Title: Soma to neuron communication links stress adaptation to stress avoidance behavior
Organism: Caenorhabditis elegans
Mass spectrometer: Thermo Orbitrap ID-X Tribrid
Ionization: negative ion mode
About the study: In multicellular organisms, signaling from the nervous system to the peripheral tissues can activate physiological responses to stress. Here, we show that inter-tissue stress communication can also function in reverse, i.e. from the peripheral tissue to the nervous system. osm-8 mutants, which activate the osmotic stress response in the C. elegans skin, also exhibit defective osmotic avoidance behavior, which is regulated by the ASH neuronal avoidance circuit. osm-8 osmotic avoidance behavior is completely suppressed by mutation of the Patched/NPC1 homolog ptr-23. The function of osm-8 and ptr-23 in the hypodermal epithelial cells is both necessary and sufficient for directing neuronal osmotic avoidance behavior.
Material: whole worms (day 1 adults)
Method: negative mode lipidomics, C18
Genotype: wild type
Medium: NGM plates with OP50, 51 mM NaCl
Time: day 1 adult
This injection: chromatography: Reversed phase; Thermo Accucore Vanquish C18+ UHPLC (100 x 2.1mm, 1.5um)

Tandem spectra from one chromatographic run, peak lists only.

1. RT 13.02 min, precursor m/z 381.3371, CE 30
mz,Rel. Int.
80.0950,131
104.1069,132
177.1143,134
381.3383,999

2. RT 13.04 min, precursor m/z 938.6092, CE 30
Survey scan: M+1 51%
mz,Rel. Int.
141.0168,999
162.1751,41
325.3982,39
450.2798,48

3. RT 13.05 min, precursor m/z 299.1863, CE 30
mz,Rel. Int.
59.0139,727
217.0028,296
249.8460,318
299.1897,999

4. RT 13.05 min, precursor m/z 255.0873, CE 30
mz,Rel. Int.
87.0087,999
255.0900,725

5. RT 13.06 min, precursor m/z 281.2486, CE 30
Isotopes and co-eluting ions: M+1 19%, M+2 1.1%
mz,Rel. Int.
237.1863,6
281.2487,999

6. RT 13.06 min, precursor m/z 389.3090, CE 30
mz,Rel. Int.
59.0138,999
73.0954,53
87.0092,55
339.3519,53

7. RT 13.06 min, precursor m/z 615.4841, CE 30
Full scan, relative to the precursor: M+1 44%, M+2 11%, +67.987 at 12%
mz,Rel. Int.
70.2207,814
76.0337,717
77.3314,759
100.7648,790
118.6220,843
212.4565,748
213.7180,771
257.3292,697
295.1552,870
447.6223,768
604.6574,999

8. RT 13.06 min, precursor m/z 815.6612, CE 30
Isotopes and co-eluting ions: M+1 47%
mz,Rel. Int.
129.8596,544
267.9144,462
279.2346,999
280.2366,992
281.2495,875
355.8555,466

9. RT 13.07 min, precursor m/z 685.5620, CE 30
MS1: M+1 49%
mz,Rel. Int.
72.5302,697
85.9140,999
110.5337,659
143.5193,714
150.8768,846

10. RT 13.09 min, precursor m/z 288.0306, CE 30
mz,Rel. Int.
59.0138,999
102.9925,25
128.8897,25
185.9622,41
203.9733,135
226.0218,26
227.9730,167
229.0444,27

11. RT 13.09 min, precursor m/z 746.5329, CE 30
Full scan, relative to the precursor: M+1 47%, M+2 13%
mz,Rel. Int.
78.9591,45
168.0432,49
241.2173,999
242.2221,82
255.2361,47
256.2366,43
269.2466,33
270.2532,43
281.2491,79
282.2521,87
295.2669,40
296.2672,60
714.5098,42
746.5389,239

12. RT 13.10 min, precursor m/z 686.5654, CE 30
mz,Rel. Int.
76.0998,942
131.8876,941
174.1770,864
188.8245,961
202.8972,966
215.1451,848
250.1816,877
263.1851,850
266.1676,999
317.7934,978
366.7869,891
424.7659,998
465.5104,849
563.1693,890

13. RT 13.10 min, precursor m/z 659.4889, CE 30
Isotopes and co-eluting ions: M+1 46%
mz,Rel. Int.
78.6408,959
91.7808,915
120.5823,907
248.9935,999
627.6265,970

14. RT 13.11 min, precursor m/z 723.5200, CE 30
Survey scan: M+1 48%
mz,Rel. Int.
270.7044,323
275.2022,999
276.2059,502
303.2340,630

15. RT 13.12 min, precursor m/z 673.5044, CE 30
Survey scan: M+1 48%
mz,Rel. Int.
100.5306,995
287.4045,999

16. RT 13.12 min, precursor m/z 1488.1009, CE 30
mz,Rel. Int.
255.2332,187
267.2331,999
268.2354,43
281.2484,230
363.2318,27
478.2916,34
527.7837,29
551.9072,27
702.5087,182
728.5184,161
729.5433,38
738.5071,31
1408.5463,25

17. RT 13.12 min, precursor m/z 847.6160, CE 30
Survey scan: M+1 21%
mz,Rel. Int.
168.0428,55
281.2485,848
282.2519,999
283.2552,554
284.2583,135
322.0847,28
439.5135,28
508.3321,35
772.5795,74
773.5818,320

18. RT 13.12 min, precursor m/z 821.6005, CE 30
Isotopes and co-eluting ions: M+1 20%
mz,Rel. Int.
168.0439,360
171.9956,237
242.2199,267
256.2378,306
267.2340,340
268.2375,412
269.2470,312
270.2535,439
271.2554,393
281.2497,799
282.2530,715
296.2693,415
329.3728,212
747.5821,999

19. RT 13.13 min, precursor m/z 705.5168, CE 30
mz,Rel. Int.
87.0545,201
255.2333,312
256.2362,357
267.2341,598
268.2372,999
269.2400,589
561.2020,588
562.1948,251
629.2671,578
645.3022,474

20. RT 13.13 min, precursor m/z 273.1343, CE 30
mz,Rel. Int.
59.0138,799
70.9424,264
87.0091,938
173.0210,342
213.0781,999
239.2405,267
273.1362,967

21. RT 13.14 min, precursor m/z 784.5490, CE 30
mz,Rel. Int.
91.9822,67
224.8025,64
267.2325,169
279.2337,999
280.2354,349
295.2655,110
296.2682,95
784.5590,252

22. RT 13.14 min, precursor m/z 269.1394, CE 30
mz,Rel. Int.
268.2372,225
269.1412,189
269.1771,187
269.2126,883
269.2495,999

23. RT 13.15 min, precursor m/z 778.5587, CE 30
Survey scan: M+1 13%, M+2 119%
mz,Rel. Int.
94.9937,66
238.2293,69
281.2495,278
282.2508,389
283.2636,724
284.2674,999
285.2707,548
286.2716,127
295.2648,91
301.2180,105
303.2341,237
778.5535,767

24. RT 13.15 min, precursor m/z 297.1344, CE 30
mz,Rel. Int.
297.1738,63
297.2048,42
297.2443,999
297.2814,194

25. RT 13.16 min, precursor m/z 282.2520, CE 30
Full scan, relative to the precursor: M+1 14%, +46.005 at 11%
mz,Rel. Int.
59.0140,84
79.8967,75
88.0480,85
282.2522,999

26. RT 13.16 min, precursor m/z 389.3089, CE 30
mz,Rel. Int.
59.0139,999
242.7874,65
349.7111,91
350.8787,80

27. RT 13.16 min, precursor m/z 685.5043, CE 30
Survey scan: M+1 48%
mz,Rel. Int.
73.5661,773
104.8595,835
132.9058,937
409.6336,999

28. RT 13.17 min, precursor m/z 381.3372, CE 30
mz,Rel. Int.
54.7422,187
60.1972,202
80.0024,215
87.2117,203
101.8198,222
105.2096,218
107.8239,215
129.6998,210
137.2983,226
200.1028,204
381.3391,999

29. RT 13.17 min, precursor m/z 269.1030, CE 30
mz,Rel. Int.
55.0462,999

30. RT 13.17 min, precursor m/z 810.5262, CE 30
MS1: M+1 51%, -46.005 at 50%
mz,Rel. Int.
123.9973,158
130.1274,184
134.1059,156
267.2325,999
281.2479,890
376.9453,181
703.2482,166
728.5280,290

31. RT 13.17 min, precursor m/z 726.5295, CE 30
mz,Rel. Int.
101.3642,800
114.0841,680
116.6955,773
157.2747,912
175.6948,731
281.2479,999
289.5335,731
368.8735,836

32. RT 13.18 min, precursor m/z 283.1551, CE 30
mz,Rel. Int.
221.7955,999

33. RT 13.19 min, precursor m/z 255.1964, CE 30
mz,Rel. Int.
89.1038,63
255.1975,999

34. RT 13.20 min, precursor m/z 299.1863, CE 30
mz,Rel. Int.
59.0138,587
128.1242,404
134.9362,423
245.7408,509
299.1890,999

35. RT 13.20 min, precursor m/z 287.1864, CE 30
mz,Rel. Int.
59.0138,999
203.9717,79
227.9729,120

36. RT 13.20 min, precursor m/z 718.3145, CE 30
mz,Rel. Int.
78.9594,48
142.9241,51
267.2332,999
267.2664,94
268.2363,777
269.2478,399
270.2525,241

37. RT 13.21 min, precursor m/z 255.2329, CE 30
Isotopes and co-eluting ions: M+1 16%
mz,Rel. Int.
87.0085,6
255.2326,999

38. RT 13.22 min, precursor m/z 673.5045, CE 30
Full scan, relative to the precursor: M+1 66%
mz,Rel. Int.
205.0555,800
326.6642,888
413.0383,944
421.2314,854
545.3056,999
630.0356,847
635.1562,923

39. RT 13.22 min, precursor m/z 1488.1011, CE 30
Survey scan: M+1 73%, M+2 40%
mz,Rel. Int.
240.1425,178
267.2327,999
268.2378,348
281.2489,387
484.0721,154
702.5166,181
728.5201,272
1295.3456,160

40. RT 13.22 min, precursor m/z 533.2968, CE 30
mz,Rel. Int.
59.0139,999
69.6424,570
82.4915,409
99.0453,468
141.6941,447

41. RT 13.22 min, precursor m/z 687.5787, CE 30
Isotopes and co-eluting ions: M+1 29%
mz,Rel. Int.
120.9122,691
133.0350,724
140.0125,999
189.0195,693
473.9918,664

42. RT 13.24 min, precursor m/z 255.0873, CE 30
mz,Rel. Int.
255.1247,15
255.1976,117
255.2327,999
255.2599,14
255.2687,16

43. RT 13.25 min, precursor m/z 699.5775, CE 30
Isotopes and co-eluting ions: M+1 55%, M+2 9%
mz,Rel. Int.
95.1293,372
253.2182,999
279.2317,915
280.2369,692
281.2485,420

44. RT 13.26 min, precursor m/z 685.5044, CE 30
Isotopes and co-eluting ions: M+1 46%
mz,Rel. Int.
149.0384,884
197.9458,824
274.2313,999
395.0558,986

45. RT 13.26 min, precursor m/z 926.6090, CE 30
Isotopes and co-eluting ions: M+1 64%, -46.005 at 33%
mz,Rel. Int.
141.0168,999
281.2488,97
304.8102,34
682.7303,34

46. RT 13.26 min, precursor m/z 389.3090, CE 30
mz,Rel. Int.
59.0138,999
113.0608,67
256.7128,52
293.2196,55

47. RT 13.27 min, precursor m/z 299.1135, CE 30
mz,Rel. Int.
59.0139,999

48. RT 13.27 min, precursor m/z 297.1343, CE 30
mz,Rel. Int.
86.9574,999

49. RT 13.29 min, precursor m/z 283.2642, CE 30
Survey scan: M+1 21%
mz,Rel. Int.
83.0499,7
283.2644,999

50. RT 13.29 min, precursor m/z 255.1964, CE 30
mz,Rel. Int.
255.1236,12
255.1971,130
255.2325,999
255.2597,13
255.2689,11

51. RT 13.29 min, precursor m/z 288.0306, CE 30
mz,Rel. Int.
59.0138,999
185.9633,49
203.9733,107
227.9725,168
228.9797,51

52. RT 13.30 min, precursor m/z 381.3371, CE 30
mz,Rel. Int.
55.5935,139
55.5972,127
55.6013,131
69.3139,124
81.2115,118
137.8627,128
189.3903,125
245.0241,123
381.3382,999

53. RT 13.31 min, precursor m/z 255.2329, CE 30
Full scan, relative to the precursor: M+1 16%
mz,Rel. Int.
87.0085,6
255.2325,999

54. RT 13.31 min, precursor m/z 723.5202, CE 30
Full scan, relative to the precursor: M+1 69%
mz,Rel. Int.
79.8994,77
175.1837,73
275.2027,241
279.2328,999
466.3337,85
542.9927,83
684.9332,74

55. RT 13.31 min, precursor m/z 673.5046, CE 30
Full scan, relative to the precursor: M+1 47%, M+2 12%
mz,Rel. Int.
156.8370,779
214.8283,672
299.1971,865
444.8808,746
550.3944,999

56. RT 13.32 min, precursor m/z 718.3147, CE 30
mz,Rel. Int.
146.8238,323
164.8430,335
241.2170,571
242.2219,585
267.2338,952
268.2383,999
269.2470,516
270.2524,356
288.0442,309
296.2691,321
473.2403,356
625.2259,341

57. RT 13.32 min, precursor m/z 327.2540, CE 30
mz,Rel. Int.
59.0140,400
261.9862,186
299.8886,196
309.2471,259
327.2576,999

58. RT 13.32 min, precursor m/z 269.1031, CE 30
mz,Rel. Int.
99.1320,999

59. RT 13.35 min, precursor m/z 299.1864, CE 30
mz,Rel. Int.
56.8917,348
59.0139,999
87.0089,488
113.0610,497
184.0345,403
254.8107,373
299.1889,995

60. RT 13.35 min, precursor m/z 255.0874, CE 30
mz,Rel. Int.
255.1231,13
255.1622,11
255.1972,109
255.2325,999
255.2599,16

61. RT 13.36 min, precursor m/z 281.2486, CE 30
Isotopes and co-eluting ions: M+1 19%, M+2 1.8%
mz,Rel. Int.
237.1864,6
281.2486,999

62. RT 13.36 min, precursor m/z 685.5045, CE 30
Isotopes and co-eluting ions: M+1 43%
mz,Rel. Int.
241.2185,999
261.9672,794
494.8664,685
605.7177,669
636.3034,637

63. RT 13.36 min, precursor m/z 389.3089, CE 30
mz,Rel. Int.
59.0138,999
87.0087,69
151.8857,51
335.3376,51

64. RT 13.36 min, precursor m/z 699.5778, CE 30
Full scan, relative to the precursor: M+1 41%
mz,Rel. Int.
97.0661,287
279.2341,999
280.2372,713
555.4918,282
648.3278,343

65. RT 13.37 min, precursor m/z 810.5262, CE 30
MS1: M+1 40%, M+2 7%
mz,Rel. Int.
207.2214,45
253.2189,41
253.9398,39
267.2359,41
269.2482,347
279.2328,999
279.2685,58
280.2366,46
281.2484,69
305.2497,40
375.4457,42
466.2973,41
582.8969,41
728.5206,298

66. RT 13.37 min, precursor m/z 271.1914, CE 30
mz,Rel. Int.
59.0140,553
60.8977,411
73.0296,320
87.0090,579
183.1030,370
220.7860,292
253.1849,401
271.1936,999

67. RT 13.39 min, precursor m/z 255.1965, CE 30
mz,Rel. Int.
255.0874,7
255.1226,9
255.1624,11
255.1969,137
255.2325,999
255.2601,15

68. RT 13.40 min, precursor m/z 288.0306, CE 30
mz,Rel. Int.
59.0138,999
185.9623,47
203.9735,99
227.9732,140
228.9802,44

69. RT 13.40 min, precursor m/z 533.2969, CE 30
mz,Rel. Int.
59.0139,999
97.0657,562
157.9926,506
169.0913,559
229.8127,471

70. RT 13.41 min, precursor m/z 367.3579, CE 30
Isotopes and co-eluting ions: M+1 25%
mz,Rel. Int.
367.2372,7
367.3582,999
367.4544,6

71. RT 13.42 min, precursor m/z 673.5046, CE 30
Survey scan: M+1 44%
mz,Rel. Int.
180.0714,974
428.0600,906
589.7855,999
607.0804,995

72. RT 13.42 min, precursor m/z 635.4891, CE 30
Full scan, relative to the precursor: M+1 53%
mz,Rel. Int.
82.9923,840
100.7776,872
131.0685,999
142.2427,915
177.4461,794

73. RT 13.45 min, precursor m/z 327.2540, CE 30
mz,Rel. Int.
59.0139,472
60.0703,161
106.8464,169
186.8103,183
327.2579,999

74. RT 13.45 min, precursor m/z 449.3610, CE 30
mz,Rel. Int.
59.0140,285
139.0040,121
334.9989,102
367.3585,999
449.3635,236

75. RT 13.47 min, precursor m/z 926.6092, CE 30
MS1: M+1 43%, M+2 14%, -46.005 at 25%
mz,Rel. Int.
126.1349,57
141.0169,999
281.2495,125
646.2658,67

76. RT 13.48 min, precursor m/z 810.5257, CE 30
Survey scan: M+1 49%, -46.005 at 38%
mz,Rel. Int.
104.8652,109
265.2186,574
269.2473,186
279.2323,618
281.2482,150
283.2650,316
305.2490,999
728.5189,260

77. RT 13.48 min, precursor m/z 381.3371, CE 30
mz,Rel. Int.
52.6395,180
53.5874,185
59.6908,192
98.1454,176
110.5755,182
118.9019,181
129.4174,233
185.6431,190
381.3354,999

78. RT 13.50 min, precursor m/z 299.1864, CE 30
mz,Rel. Int.
59.0138,548
87.0089,473
299.1893,999

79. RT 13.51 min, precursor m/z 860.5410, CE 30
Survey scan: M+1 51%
mz,Rel. Int.
92.9476,89
166.0920,88
257.2289,164
295.2664,98
297.2790,579
301.2175,999
303.2341,246
329.3470,102
494.3254,97
535.9147,92
778.5424,308

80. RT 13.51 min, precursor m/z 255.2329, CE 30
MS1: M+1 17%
mz,Rel. Int.
87.0086,8
255.2325,999

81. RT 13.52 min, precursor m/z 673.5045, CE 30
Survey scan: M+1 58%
mz,Rel. Int.
88.1251,415
169.0710,381
221.7593,409
225.1870,999
411.9861,403
454.1056,382
589.1837,403

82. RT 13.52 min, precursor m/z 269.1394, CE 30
mz,Rel. Int.
69.0758,999

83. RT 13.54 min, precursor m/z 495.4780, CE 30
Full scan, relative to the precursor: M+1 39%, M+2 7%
mz,Rel. Int.
55.0536,53
495.4787,999

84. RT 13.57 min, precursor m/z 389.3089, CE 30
mz,Rel. Int.
57.0346,51
59.0138,999
78.6912,41
82.3890,45

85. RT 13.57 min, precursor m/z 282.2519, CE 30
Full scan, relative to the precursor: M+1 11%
mz,Rel. Int.
59.9023,64
64.9407,83
83.0506,80
239.1978,84
277.9530,70
282.2521,999

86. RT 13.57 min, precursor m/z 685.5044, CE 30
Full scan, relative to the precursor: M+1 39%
mz,Rel. Int.
72.0119,897
179.0717,926
197.0834,907
274.0331,885
423.9637,999
520.8593,923

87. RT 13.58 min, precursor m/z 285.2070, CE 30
mz,Rel. Int.
59.0139,565
95.0726,200
285.2101,999

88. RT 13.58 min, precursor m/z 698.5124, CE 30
mz,Rel. Int.
152.9351,39
236.1156,41
251.2016,999
252.2048,40
342.3144,36
446.3061,42
464.3156,113
698.5173,54

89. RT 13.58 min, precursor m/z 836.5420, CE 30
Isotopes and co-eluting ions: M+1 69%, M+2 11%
mz,Rel. Int.
140.0117,47
152.9961,82
267.2340,92
269.2476,264
305.2487,999
305.2888,77
306.2495,59
311.2981,111
383.0739,47
754.5388,221

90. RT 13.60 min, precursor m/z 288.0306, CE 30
mz,Rel. Int.
59.0138,999
185.9627,45
203.9729,116
227.9727,153
228.9812,58

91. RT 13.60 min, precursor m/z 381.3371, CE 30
mz,Rel. Int.
168.0810,370
180.0649,409
381.3326,999
